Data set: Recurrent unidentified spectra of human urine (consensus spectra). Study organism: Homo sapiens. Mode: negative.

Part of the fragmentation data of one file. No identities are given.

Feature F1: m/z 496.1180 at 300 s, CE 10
big peaks: m/z 96.9592 496.1178
mid-size peaks: m/z 98.9548 416.7278
small peaks: m/z 194.9265 398.7377 398.9026 399.0462

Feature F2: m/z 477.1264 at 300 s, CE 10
big peaks: m/z 477.1249
small peaks: m/z 476.8962 477.0915

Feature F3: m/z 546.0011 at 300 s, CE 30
big peaks: m/z 262.9869
mid-size peaks: m/z 183.0298 260.0236 261.0271
small peaks: m/z 180.0666 262.0173

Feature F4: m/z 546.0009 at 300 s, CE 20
big peaks: m/z 262.9869
mid-size peaks: m/z 260.0236
small peaks: m/z 261.0272 262.0178

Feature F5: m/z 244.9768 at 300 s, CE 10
big peaks: m/z 244.9764
mid-size peaks: m/z 165.0193
small peaks: m/z 227.1038

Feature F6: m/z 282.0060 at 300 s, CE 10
big peaks: m/z 282.0054

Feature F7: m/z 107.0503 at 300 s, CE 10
big peaks: m/z 107.0501
small peaks: m/z 106.9436

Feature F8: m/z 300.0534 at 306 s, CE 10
big peaks: m/z 300.0526
small peaks: m/z 157.0506

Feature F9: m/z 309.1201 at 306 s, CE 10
big peaks: m/z 309.1193

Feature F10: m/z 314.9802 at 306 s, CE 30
big peaks: m/z 167.0349 246.9920
mid-size peaks: m/z 96.9600 203.0020
small peaks: m/z 79.9572 123.0450 139.0399 152.0114 224.9840 235.0614

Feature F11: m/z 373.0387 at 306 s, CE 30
big peaks: m/z 96.9592
small peaks: m/z 274.8239

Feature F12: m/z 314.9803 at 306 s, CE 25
big peaks: m/z 167.0349 246.9920
mid-size peaks: m/z 96.9600 203.0020
small peaks: m/z 79.9572 85.0293 113.0243 139.0399 224.9840 235.0613 268.9741
